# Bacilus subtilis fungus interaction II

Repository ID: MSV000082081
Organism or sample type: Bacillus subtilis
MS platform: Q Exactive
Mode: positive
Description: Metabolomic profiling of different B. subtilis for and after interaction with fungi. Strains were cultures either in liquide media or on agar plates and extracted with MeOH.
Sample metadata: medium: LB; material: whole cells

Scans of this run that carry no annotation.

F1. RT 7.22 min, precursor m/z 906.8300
**vs > 50 %** 226.952
**s 20–50 %** 90.977, 158.964, 362.926
**m 5–20 %** 430.917
**w ≤ 5 %** 226.930, 363.775

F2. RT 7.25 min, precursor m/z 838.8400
**vs > 50 %** 226.952
**s 20–50 %** 90.977, 158.964, 362.927
**m 5–20 %** 294.939, 430.915

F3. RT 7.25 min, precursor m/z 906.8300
**vs > 50 %** 158.965, 226.952
**s 20–50 %** 90.977, 362.928, 430.914
**w ≤ 5 %** 159.966, 622.862, 867.759

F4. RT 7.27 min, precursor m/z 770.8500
**vs > 50 %** 226.952
**s 20–50 %** 90.977, 158.964, 362.927
**m 5–20 %** 430.916

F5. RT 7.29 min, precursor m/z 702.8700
**vs > 50 %** 158.964, 226.952
**s 20–50 %** 90.977
**m 5–20 %** 362.927

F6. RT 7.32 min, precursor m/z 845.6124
**vs > 50 %** 845.613
**s 20–50 %** 279.087
**m 5–20 %** 207.101, 233.081, 261.076, 297.097, 561.341, 673.461, 785.587
**w ≤ 5 %** 174.802, 187.076, 189.091, 205.087, 217.085, 235.097, 247.297, 251.091, 400.051, 449.216, 733.492, 783.011

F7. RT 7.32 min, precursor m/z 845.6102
**vs > 50 %** 845.612
**m 5–20 %** 189.091, 207.102, 233.082, 261.076, 279.087, 297.097, 673.464, 785.600
**w ≤ 5 %** 161.096, 200.954, 205.086, 217.086, 223.074, 235.097, 266.711, 325.206, 329.171, 447.351, 449.217, 561.340

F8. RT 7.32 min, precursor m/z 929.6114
**vs > 50 %** 929.603
**m 5–20 %** 246.205, 269.882, 384.845, 385.944, 405.136, 473.264, 482.510, 608.280, 645.345, 711.373

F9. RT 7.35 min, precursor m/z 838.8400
**vs > 50 %** 226.952
**s 20–50 %** 90.977, 158.964, 362.927
**m 5–20 %** 294.939, 430.915

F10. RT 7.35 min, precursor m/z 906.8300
**vs > 50 %** 226.952
**s 20–50 %** 90.977, 158.964
**m 5–20 %** 362.927, 430.914

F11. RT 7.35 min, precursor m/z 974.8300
**vs > 50 %** 226.952
**s 20–50 %** 90.977, 158.964
**m 5–20 %** 362.927, 430.914
**w ≤ 5 %** 365.979, 758.381

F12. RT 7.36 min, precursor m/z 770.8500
**vs > 50 %** 158.964, 226.952
**s 20–50 %** 90.977, 362.926
**m 5–20 %** 294.939, 430.913

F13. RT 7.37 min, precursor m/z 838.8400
**vs > 50 %** 226.952
**s 20–50 %** 90.977, 158.964, 362.927
**m 5–20 %** 430.914

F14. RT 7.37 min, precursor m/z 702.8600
**vs > 50 %** 158.964, 226.952
**s 20–50 %** 90.977
**m 5–20 %** 294.938, 362.926

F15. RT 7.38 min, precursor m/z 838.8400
**vs > 50 %** 226.952
**s 20–50 %** 90.977, 158.964, 362.927
**m 5–20 %** 294.939, 430.914

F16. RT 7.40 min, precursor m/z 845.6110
**vs > 50 %** 845.611
**s 20–50 %** 233.081, 261.076, 279.086, 297.097
**m 5–20 %** 187.076, 205.086, 207.102, 251.092
**w ≤ 5 %** 147.081, 159.080, 170.145, 189.092, 215.071, 217.087, 235.098, 384.966, 417.300, 448.345, 561.344, 673.467, 785.592

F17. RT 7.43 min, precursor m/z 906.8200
**vs > 50 %** 226.952
**s 20–50 %** 158.964, 362.927, 430.914
**m 5–20 %** 90.977

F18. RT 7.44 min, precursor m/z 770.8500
**vs > 50 %** 226.952
**s 20–50 %** 90.977, 158.964, 362.928
**m 5–20 %** 430.913

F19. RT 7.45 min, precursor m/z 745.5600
**vs > 50 %** 745.560
**s 20–50 %** 633.434
**m 5–20 %** 521.310
**w ≤ 5 %** 84.940, 123.983, 276.092, 358.819, 409.184

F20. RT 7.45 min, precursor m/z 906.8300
**vs > 50 %** 158.964, 226.952
**s 20–50 %** 90.977, 430.913
**m 5–20 %** 362.926

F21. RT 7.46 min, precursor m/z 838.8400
**vs > 50 %** 226.952
**s 20–50 %** 90.977, 158.964, 362.927
**m 5–20 %** 294.938, 430.913

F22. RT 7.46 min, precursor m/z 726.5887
**vs > 50 %** 253.071
**s 20–50 %** 181.050, 209.082, 309.132
**m 5–20 %** 163.076, 181.086, 207.065, 235.060, 271.082, 327.145
**w ≤ 5 %** 153.055, 161.060

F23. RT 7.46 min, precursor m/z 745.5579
**vs > 50 %** 745.559
**s 20–50 %** 633.435
**m 5–20 %** 409.185, 521.309
**w ≤ 5 %** 236.816, 286.186, 652.434, 653.095

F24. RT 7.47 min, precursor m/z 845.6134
**vs > 50 %** 845.612
**s 20–50 %** 233.081, 261.077, 279.086, 297.097
**m 5–20 %** 187.075, 205.087, 251.092
**w ≤ 5 %** 265.963, 561.334, 673.464, 677.746, 785.581, 798.123

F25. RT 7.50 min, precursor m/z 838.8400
**vs > 50 %** 226.952
**s 20–50 %** 90.977, 158.964
**m 5–20 %** 362.927, 430.912

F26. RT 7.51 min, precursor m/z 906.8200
**vs > 50 %** 226.952
**s 20–50 %** 90.977, 158.964, 362.927, 430.913

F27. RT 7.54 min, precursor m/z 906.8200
**vs > 50 %** 226.952
**s 20–50 %** 90.977, 158.964, 362.927
**m 5–20 %** 430.913

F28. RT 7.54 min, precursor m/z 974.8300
**vs > 50 %** 158.964, 226.952
**s 20–50 %** 90.977, 430.916
**m 5–20 %** 362.927
**w ≤ 5 %** 214.119, 294.939, 303.012, 566.900, 570.564, 943.262

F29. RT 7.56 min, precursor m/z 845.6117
**vs > 50 %** 297.097, 845.614
**s 20–50 %** 251.092, 279.085
**m 5–20 %** 187.076, 205.086, 233.081, 276.116, 277.127, 339.679
**w ≤ 5 %** 112.939

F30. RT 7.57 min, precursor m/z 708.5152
**vs > 50 %** 439.204, 495.266, 551.329, 607.392
**s 20–50 %** 383.141, 663.454
**m 5–20 %** 327.078

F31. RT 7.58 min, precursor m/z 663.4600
**vs > 50 %** 439.204, 495.266, 551.329
**s 20–50 %** 327.078, 383.141, 607.393
**m 5–20 %** 663.454

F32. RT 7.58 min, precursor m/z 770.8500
**vs > 50 %** 226.952
**s 20–50 %** 90.977, 158.964, 362.927
**m 5–20 %** 430.911
**w ≤ 5 %** 294.938

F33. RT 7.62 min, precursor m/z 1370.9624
**vs > 50 %** 439.204, 495.266
**s 20–50 %** 551.330, 607.391, 663.456
**m 5–20 %** 213.211, 383.143, 633.862, 768.898
**w ≤ 5 %** 121.852, 168.891, 309.119

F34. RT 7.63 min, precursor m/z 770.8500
**vs > 50 %** 226.952
**s 20–50 %** 90.977, 158.964, 362.927
**m 5–20 %** 430.915

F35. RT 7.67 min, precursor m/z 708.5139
**vs > 50 %** 439.204, 495.266, 551.329, 607.392, 663.454
**s 20–50 %** 383.141
**m 5–20 %** 124.938, 167.980, 327.078, 401.207, 466.230
**w ≤ 5 %** 185.991, 287.195, 423.189

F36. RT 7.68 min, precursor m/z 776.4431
**vs > 50 %** 708.456
**s 20–50 %** 167.980
**m 5–20 %** 124.938, 185.990, 287.195, 401.207, 423.189, 466.231
**w ≤ 5 %** 665.412

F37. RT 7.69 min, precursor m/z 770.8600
**vs > 50 %** 158.964, 226.952
**s 20–50 %** 90.977, 362.927
**m 5–20 %** 430.914
**w ≤ 5 %** 294.938

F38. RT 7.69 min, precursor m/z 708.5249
**vs > 50 %** 167.980, 495.266, 551.329, 607.392
**s 20–50 %** 124.938, 383.141, 401.207, 439.204, 663.455
**m 5–20 %** 176.992, 185.990, 287.196, 327.078, 423.189, 466.231, 665.417
**w ≤ 5 %** 142.948, 226.023

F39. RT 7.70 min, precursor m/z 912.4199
**vs > 50 %** 708.456
**m 5–20 %** 167.980, 185.991, 401.207, 466.233
**w ≤ 5 %** 124.938, 287.196, 423.189, 776.443

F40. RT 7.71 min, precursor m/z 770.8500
**vs > 50 %** 158.964, 226.952
**s 20–50 %** 90.977, 362.927
**m 5–20 %** 430.914
**w ≤ 5 %** 294.938
